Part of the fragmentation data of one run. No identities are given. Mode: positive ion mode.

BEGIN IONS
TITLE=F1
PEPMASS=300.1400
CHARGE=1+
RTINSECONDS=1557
99.128 34
111.026 8
114.014 10
123.013 13
127.962 6
140.110 6
170.942 13
177.083 7
182.995 8
191.163 16
193.069 10
201.929 36
241.141 9
243.178 21
252.196 7
258.177 15
264.108 9
268.222 7
282.194 55
283.142 100
END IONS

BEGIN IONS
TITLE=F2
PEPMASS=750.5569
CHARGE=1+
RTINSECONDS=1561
317.152 17
364.427 14
390.178 49
451.331 15
453.373 20
477.369 20
479.433 16
493.468 18
494.408 21
522.537 22
549.544 22
550.604 13
591.521 13
626.622 19
663.523 14
687.020 19
690.327 32
692.505 17
715.609 44
731.767 25
732.592 100
733.547 61
END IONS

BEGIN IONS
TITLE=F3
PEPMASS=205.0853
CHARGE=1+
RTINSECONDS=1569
104.021 18
105.065 13
135.151 3
148.968 100
163.086 6
187.003 8
END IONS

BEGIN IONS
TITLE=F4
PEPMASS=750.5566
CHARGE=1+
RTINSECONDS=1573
364.284 13
390.209 23
451.468 15
477.393 18
575.506 10
589.476 17
620.427 9
626.666 22
630.340 9
646.199 12
663.493 10
665.318 9
674.434 9
676.455 9
689.557 19
690.463 30
692.521 11
714.429 21
715.582 34
731.883 26
732.590 100
733.558 41
END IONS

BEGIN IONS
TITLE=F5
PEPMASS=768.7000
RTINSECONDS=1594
466.334 4
467.341 41
468.322 100
469.300 86
493.347 28
494.350 82
495.338 88
496.328 18
497.333 16
521.365 7
522.365 30
523.388 37
524.441 6
525.403 8
549.403 7
550.398 22
551.396 35
577.429 10
578.434 41
579.422 74
750.520 13
751.528 33
END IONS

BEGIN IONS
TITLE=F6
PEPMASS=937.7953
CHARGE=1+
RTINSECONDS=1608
92.905 62
124.858 70
134.819 50
283.882 60
428.821 67
492.406 55
495.401 59
588.879 60
610.730 71
613.216 59
618.323 56
672.600 90
717.655 65
806.320 61
877.715 100
880.555 70
923.788 63
END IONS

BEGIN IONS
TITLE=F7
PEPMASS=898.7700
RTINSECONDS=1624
287.221 4
288.229 4
575.508 27
576.493 75
577.474 74
578.492 5
579.534 4
599.458 6
600.467 10
601.487 9
623.596 5
624.496 16
625.463 17
863.720 7
880.660 9
881.693 100
END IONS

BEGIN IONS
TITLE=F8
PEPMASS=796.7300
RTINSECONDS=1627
493.420 3
494.424 10
495.413 43
496.408 100
497.396 80
521.438 23
522.422 71
523.421 79
524.429 21
525.424 21
549.479 13
550.475 48
551.459 59
552.560 7
553.450 8
577.488 11
578.496 35
579.463 49
606.539 4
607.513 8
778.675 4
779.619 23
END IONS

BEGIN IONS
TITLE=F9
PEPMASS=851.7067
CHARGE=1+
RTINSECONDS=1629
547.463 3
549.489 5
569.452 26
570.516 2
571.467 38
572.447 3
573.497 2
575.489 2
595.463 22
596.497 2
597.494 15
598.452 1
601.618 4
623.495 35
624.529 3
851.701 100
END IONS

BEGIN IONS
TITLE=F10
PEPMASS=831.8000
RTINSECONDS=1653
95.085 5
225.221 6
226.225 5
272.296 4
273.298 4
523.472 12
524.475 36
525.478 39
570.547 21
571.550 86
572.553 100
END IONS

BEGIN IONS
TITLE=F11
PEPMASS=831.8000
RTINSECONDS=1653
523.485 11
524.480 34
525.461 33
570.562 22
571.574 81
572.537 100
814.834 9
END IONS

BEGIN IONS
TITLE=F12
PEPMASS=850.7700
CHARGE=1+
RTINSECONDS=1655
549.434 31
550.431 94
551.406 100
552.413 18
553.489 19
575.448 13
576.473 56
577.461 71
578.442 23
579.428 29
603.480 6
604.448 26
605.439 37
833.609 33
END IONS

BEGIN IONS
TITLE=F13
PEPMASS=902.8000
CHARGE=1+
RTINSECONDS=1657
601.500 26
602.514 86
603.490 100
604.508 36
605.498 35
867.721 9
884.858 10
885.748 72
END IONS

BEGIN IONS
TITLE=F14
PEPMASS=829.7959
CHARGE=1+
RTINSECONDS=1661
95.085 7
109.101 5
123.117 3
225.221 10
272.296 7
523.471 47
570.547 100
END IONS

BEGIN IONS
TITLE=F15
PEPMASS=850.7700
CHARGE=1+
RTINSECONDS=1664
548.482 3
549.472 10
550.484 21
551.500 52
552.487 77
553.479 73
575.508 23
576.503 85
577.467 100
578.465 12
579.482 13
604.521 7
605.504 10
815.666 5
833.658 15
END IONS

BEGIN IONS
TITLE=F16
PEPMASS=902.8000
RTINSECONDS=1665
577.402 4
578.505 6
579.444 6
599.466 4
600.457 13
601.455 28
602.436 47
603.436 59
604.453 30
605.443 32
606.523 4
607.526 4
628.464 6
629.455 8
867.724 12
884.728 11
885.664 100
END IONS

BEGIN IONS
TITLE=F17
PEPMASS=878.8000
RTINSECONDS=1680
95.085 5
109.101 4
121.101 4
135.117 3
239.237 3
265.252 9
266.256 9
577.519 26
578.522 96
579.526 100
603.534 12
604.538 48
605.541 59
END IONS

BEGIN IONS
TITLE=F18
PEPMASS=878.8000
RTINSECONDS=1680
577.579 33
578.541 100
579.485 98
603.560 14
604.537 49
605.510 55
861.745 21
END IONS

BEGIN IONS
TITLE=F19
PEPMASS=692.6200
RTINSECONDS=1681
147.007 3
175.077 5
243.101 3
260.182 5
285.008 7
288.215 5
369.307 66
370.277 100
371.296 99
377.195 4
411.135 4
427.162 4
536.333 3
562.232 6
616.457 3
632.608 5
646.553 8
656.265 3
674.597 19
675.522 62
END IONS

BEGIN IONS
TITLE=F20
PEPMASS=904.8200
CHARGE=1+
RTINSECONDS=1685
601.516 6
602.529 21
603.557 50
604.549 98
605.505 100
606.526 16
607.515 16
630.521 4
631.517 6
869.785 4
886.824 6
887.762 44
END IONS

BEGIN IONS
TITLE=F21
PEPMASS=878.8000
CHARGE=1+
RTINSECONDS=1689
575.428 3
576.482 12
577.442 39
578.446 93
579.419 100
580.433 12
581.418 13
603.511 16
604.458 49
605.438 64
861.657 21
END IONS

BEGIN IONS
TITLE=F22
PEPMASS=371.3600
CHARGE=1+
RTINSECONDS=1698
135.037 39
147.033 39
148.015 38
149.033 36
161.078 44
162.072 57
190.101 46
204.113 48
216.113 48
230.200 41
234.168 45
243.180 40
244.173 100
245.157 62
258.178 62
259.193 59
260.219 75
261.246 42
274.218 47
275.237 34
288.231 66
289.238 42
END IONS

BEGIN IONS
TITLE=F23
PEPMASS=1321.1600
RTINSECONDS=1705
269.224 13
348.180 17
599.496 15
1040.844 14
1149.039 15
1162.366 14
1165.447 13
1191.434 16
1193.068 24
1226.874 12
1228.874 20
1247.311 17
1258.323 15
1260.910 53
1261.539 25
1275.279 28
1284.006 22
1285.099 12
1290.896 17
1302.297 36
1303.130 100
1303.951 56
END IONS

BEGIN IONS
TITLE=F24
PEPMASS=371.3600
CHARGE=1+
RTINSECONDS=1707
135.015 40
136.055 41
146.998 37
148.012 39
161.050 44
162.073 65
190.176 48
204.111 44
216.105 41
234.166 47
235.275 38
243.211 36
244.161 100
245.230 69
258.187 48
259.195 53
260.199 55
261.180 42
274.269 44
275.195 42
288.245 49
289.231 63
END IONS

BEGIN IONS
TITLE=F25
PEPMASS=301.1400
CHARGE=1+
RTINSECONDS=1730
109.079 6
123.103 9
140.028 5
160.976 7
171.089 9
186.824 6
191.221 4
203.207 31
205.013 7
211.149 5
213.086 4
221.918 21
223.017 10
229.179 9
231.018 23
240.208 47
241.189 22
242.143 6
243.240 35
245.237 59
283.273 100
284.212 24
END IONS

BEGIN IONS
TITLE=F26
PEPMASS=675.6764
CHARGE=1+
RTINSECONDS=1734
305.150 60
306.144 100
307.170 28
368.438 3
369.260 84
370.263 4
371.301 3
615.547 7
657.484 18
658.497 9
END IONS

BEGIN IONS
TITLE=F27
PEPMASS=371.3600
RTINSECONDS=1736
135.080 41
136.035 40
161.083 43
162.085 57
163.120 38
190.138 43
204.170 54
216.152 53
230.192 39
234.233 49
235.219 36
243.153 42
244.201 100
245.191 70
258.223 62
259.254 50
260.255 58
261.237 48
274.265 57
275.275 42
288.279 67
289.287 48
END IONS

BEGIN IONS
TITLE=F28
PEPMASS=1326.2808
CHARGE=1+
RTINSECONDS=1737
675.617 13
895.087 86
916.404 35
958.953 90
962.934 20
1074.391 35
1089.051 100
1141.725 39
1244.208 45
1269.845 26
1293.691 80
1307.747 44
1308.980 38
1313.581 80
END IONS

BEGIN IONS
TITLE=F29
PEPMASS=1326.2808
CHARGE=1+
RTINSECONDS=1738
582.551 56
673.501 55
905.900 29
927.748 19
1038.695 44
1116.219 35
1196.703 84
1264.072 100
1264.963 40
1266.265 54
1267.531 88
1307.897 11
1313.161 57
1313.939 14
END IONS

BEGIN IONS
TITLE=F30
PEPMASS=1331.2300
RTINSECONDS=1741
417.003 33
655.695 29
673.606 80
869.419 31
1026.799 34
1031.857 33
1048.891 28
1055.466 32
1161.740 37
1171.829 74
1177.185 23
1198.816 39
1199.868 29
1253.054 29
1264.964 30
1269.822 50
1278.905 24
1285.006 38
1287.369 33
1294.936 23
1312.133 42
1313.554 100
END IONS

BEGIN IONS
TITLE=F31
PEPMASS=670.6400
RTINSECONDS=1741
237.243 3
301.311 4
303.241 100
369.431 15
371.454 11
409.294 3
415.361 4
555.307 4
652.542 13
653.448 11
END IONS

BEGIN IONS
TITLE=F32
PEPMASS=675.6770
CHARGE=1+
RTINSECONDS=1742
147.117 15
148.029 6
305.245 71
306.248 100
307.251 41
367.691 6
369.353 15
370.355 24
371.359 24
433.904 6
469.545 6
476.851 6
487.907 7
546.981 5
547.075 6
560.533 7
564.023 6
617.024 6
END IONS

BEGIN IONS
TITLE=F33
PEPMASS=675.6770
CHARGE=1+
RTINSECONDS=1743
305.233 75
306.196 100
307.209 32
369.311 14
370.419 4
657.597 6
END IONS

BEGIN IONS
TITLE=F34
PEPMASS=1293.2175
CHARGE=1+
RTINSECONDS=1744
787.650 22
1039.560 76
1040.846 23
1041.737 83
1042.818 56
1058.755 15
1059.692 45
1060.660 20
1081.944 45
1084.821 16
1095.882 24
1097.939 26
1110.855 24
1224.075 15
1232.147 29
1234.079 55
1237.909 22
1241.830 14
1258.457 28
1275.767 63
1276.870 15
1293.227 100
END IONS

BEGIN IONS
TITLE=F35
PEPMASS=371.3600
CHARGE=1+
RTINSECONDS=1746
136.055 48
147.072 42
148.070 40
149.080 45
161.025 41
162.145 75
163.129 48
176.158 37
190.234 46
204.188 48
230.217 37
234.240 54
235.233 48
244.241 100
245.232 65
258.240 61
259.259 59
260.284 44
261.245 61
275.275 46
288.286 49
289.325 66
END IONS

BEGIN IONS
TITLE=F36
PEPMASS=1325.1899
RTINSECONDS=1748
643.721 36
796.417 41
946.514 43
987.844 30
1045.834 38
1118.933 57
1137.248 27
1222.369 32
1230.719 23
1251.184 37
1254.457 48
1264.269 41
1265.281 54
1265.990 43
1267.147 51
1267.848 39
1269.793 87
1279.314 65
1291.794 37
1295.131 100
1308.016 26
1315.520 53
END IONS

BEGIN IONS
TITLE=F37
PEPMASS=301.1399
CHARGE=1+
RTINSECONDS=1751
85.030 8
113.078 13
122.960 11
149.095 10
151.087 6
160.964 10
173.175 12
219.154 25
238.754 8
240.236 100
241.065 9
245.225 42
262.070 7
265.234 40
267.198 6
283.240 63
END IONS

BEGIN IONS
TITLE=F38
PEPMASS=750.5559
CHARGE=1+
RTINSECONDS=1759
283.272 15
322.326 14
562.433 18
607.382 13
613.973 24
615.087 18
620.344 17
632.429 17
636.304 14
660.395 19
663.413 29
665.269 53
690.437 41
692.474 59
702.480 15
704.392 27
714.419 18
715.489 23
716.515 19
731.755 30
732.609 100
733.586 63
END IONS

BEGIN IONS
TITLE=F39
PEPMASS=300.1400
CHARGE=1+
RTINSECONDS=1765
121.996 4
135.172 8
137.123 5
141.037 9
172.091 6
182.020 5
185.843 5
200.108 11
200.927 6
207.014 5
211.028 12
227.180 9
240.066 30
241.892 4
244.153 7
247.182 10
258.278 18
259.102 9
264.094 22
265.102 11
282.114 65
283.204 100
END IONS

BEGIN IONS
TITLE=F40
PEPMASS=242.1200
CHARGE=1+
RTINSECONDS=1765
98.040 10
137.973 8
142.146 6
143.995 7
153.188 7
154.027 7
159.063 10
160.152 6
168.109 13
169.145 38
170.024 9
181.128 18
182.017 93
183.112 17
184.000 10
196.101 20
199.110 15
199.924 26
205.242 6
206.051 8
224.015 100
225.156 48
END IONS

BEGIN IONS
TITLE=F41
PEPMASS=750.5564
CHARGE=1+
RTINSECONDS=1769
283.118 14
321.388 29
322.149 18
382.067 13
393.374 13
478.750 21
562.208 19
613.908 14
614.903 14
626.541 24
631.302 14
663.432 15
665.116 40
690.304 43
691.451 33
692.241 78
693.224 16
704.547 26
715.197 32
731.663 17
732.563 100
733.454 40
END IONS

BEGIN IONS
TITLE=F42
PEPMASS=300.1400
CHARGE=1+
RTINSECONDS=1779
97.974 6
112.016 3
123.109 4
137.154 9
200.219 7
209.129 7
209.865 5
223.028 6
226.233 6
227.093 5
245.096 13
254.258 15
265.217 4
282.236 100
283.144 18
END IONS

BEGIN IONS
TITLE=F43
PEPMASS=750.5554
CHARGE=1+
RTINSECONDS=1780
493.328 18
607.407 20
614.047 38
614.893 34
620.414 31
634.411 22
663.556 41
664.639 33
665.295 53
687.375 39
689.627 18
690.549 60
691.671 22
692.317 100
693.430 20
713.797 22
714.639 17
715.578 27
731.838 36
732.648 80
733.591 58
741.108 22
END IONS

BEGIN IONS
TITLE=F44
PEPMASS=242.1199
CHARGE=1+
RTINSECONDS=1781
74.071 7
98.055 9
101.110 7
124.983 15
137.982 5
142.009 7
154.000 7
156.123 6
168.086 6
168.978 22
179.192 5
182.073 93
183.125 9
184.217 14
196.198 15
197.165 7
199.980 19
206.251 4
207.012 5
214.145 7
224.098 100
225.152 24
END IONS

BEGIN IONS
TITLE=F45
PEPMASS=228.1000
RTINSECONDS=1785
99.125 9
100.108 13
127.947 16
135.007 16
137.856 12
139.008 15
140.122 28
154.166 10
167.067 15
168.164 74
169.208 22
170.087 85
171.076 12
182.086 16
185.089 8
186.188 22
186.871 24
198.121 10
199.987 9
204.961 9
210.097 100
211.083 82
END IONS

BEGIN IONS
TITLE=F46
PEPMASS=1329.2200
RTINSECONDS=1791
563.375 3
675.645 100
676.631 80
977.971 3
1058.927 4
1077.974 4
1128.100 5
1155.153 5
1196.890 8
1235.302 3
1239.300 3
1240.490 5
1241.258 5
1250.907 6
1268.193 5
1271.417 7
1288.061 4
1293.165 5
1310.273 10
1311.164 22
1312.160 11
1322.813 5
END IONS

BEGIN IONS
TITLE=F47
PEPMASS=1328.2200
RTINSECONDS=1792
307.359 4
329.142 4
385.156 6
675.552 100
817.787 4
946.855 4
993.700 4
1027.855 3
1192.312 7
1197.872 5
1243.435 6
1245.934 4
1253.898 5
1262.867 3
1267.990 7
1281.899 3
1291.854 3
1309.818 20
1310.645 8
END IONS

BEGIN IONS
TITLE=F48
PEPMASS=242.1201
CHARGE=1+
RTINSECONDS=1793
98.057 8
114.127 4
126.045 5
138.134 6
139.132 3
156.036 6
165.044 15
166.034 5
169.121 22
181.186 10
181.970 100
182.909 16
184.120 3
196.161 19
197.104 3
198.136 6
200.092 24
205.181 4
206.207 9
224.228 78
225.117 32
227.152 4
END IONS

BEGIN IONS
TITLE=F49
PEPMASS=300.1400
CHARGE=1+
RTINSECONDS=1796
70.066 17
107.051 8
121.057 10
125.070 11
143.053 11
150.069 15
152.060 12
168.099 11
171.140 29
174.052 19
180.218 9
191.229 31
209.027 22
210.090 22
222.920 25
239.126 12
240.043 63
254.113 24
255.114 14
258.089 12
282.219 100
283.154 68
END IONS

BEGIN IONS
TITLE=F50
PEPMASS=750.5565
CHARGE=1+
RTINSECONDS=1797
387.185 18
506.258 11
614.291 20
618.512 13
620.450 17
626.727 22
660.318 13
662.342 12
663.436 34
665.130 46
690.275 56
691.357 11
692.373 38
693.457 13
696.198 10
702.466 10
704.306 13
714.477 17
715.805 24
731.449 19
732.476 100
733.583 24
END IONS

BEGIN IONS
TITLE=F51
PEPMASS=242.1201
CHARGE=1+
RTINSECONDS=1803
81.087 7
98.134 16
109.075 10
123.052 6
154.086 6
167.201 6
168.152 14
169.125 32
180.797 14
182.027 100
183.122 27
184.174 9
196.029 17
197.213 8
199.115 8
200.105 18
206.149 10
211.990 7
214.194 15
222.999 15
224.105 84
225.064 43
END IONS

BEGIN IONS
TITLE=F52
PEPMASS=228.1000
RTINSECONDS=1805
110.138 16
114.076 11
116.003 8
122.849 5
127.087 6
128.948 8
133.879 7
138.015 11
154.141 19
164.087 7
168.069 70
169.028 29
170.074 52
182.138 48
187.039 21
191.204 6
192.139 64
193.174 45
200.112 12
210.151 100
211.159 66
224.184 10
END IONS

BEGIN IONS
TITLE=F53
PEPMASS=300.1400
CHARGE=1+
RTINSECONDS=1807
84.051 13
122.096 9
127.041 13
155.082 3
170.185 6
184.197 5
209.123 10
221.277 6
245.106 34
254.948 7
264.157 15
282.277 79
283.142 100
END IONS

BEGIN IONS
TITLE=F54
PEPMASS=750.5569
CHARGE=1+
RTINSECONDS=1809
323.257 16
369.298 16
476.295 26
477.519 16
560.310 20
613.723 32
614.694 26
619.911 20
620.631 17
626.618 29
647.912 27
663.471 49
665.180 75
676.428 26
690.379 55
691.355 30
692.336 100
706.644 24
715.595 18
731.919 28
732.551 98
733.562 71
END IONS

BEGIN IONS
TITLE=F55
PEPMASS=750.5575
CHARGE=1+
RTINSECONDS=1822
520.384 11
578.903 11
605.434 11
614.143 23
615.238 21
617.507 15
626.641 12
634.597 25
663.472 32
665.168 33
666.074 16
689.820 12
690.533 40
691.417 41
692.341 41
706.429 15
714.432 13
715.544 34
720.235 22
732.355 100
733.505 24
741.662 12
END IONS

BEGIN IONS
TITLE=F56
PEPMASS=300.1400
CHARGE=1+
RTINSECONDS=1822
98.081 18
125.017 19
137.073 11
167.920 21
170.209 11
199.063 32
201.830 11
210.120 14
221.888 11
240.204 47
242.233 16
244.929 52
246.115 11
254.252 32
258.104 41
261.026 12
264.136 18
267.228 16
272.176 21
282.043 76
283.175 100
286.317 13
END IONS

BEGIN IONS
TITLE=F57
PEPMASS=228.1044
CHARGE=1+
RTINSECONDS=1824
98.016 10
100.104 13
111.009 9
124.039 11
127.016 11
134.003 18
140.029 9
150.020 10
152.079 19
155.082 9
156.184 10
168.011 48
169.015 55
170.084 79
175.134 10
186.185 28
187.186 12
192.220 86
200.253 14
210.080 100
211.117 48
213.054 7
END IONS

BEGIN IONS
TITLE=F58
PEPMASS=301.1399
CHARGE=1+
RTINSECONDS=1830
65.082 10
83.013 6
111.036 11
123.038 5
132.843 10
134.958 7
139.009 17
171.021 12
196.092 7
201.081 4
202.927 10
243.014 26
245.059 100
255.263 4
274.316 15
283.144 94
END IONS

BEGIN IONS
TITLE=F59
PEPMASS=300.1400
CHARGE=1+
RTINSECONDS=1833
95.966 33
99.037 81
114.073 47
124.074 26
128.053 29
162.974 20
183.154 9
199.220 34
200.047 11
203.206 25
211.068 17
226.031 42
233.074 28
258.325 16
282.233 41
283.223 100
END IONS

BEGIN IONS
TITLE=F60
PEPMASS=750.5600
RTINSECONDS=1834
179.124 15
303.253 28
304.297 15
390.233 17
472.128 14
614.135 21
626.482 12
634.536 16
648.770 13
660.982 19
662.613 16
663.488 36
665.432 25
687.620 26
690.322 45
691.312 15
692.379 39
706.404 11
714.424 15
715.540 24
732.490 100
733.554 31
END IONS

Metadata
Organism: Homo sapiens
MS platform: LTQ Velos ETD
Preparation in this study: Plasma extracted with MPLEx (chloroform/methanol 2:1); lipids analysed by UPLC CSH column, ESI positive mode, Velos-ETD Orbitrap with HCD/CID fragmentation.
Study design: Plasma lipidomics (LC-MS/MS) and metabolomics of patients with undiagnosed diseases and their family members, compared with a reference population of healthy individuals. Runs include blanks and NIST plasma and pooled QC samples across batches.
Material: blood plasma
Clinical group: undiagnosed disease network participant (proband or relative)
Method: LC-MS/MS lipidomics, positive mode
Project: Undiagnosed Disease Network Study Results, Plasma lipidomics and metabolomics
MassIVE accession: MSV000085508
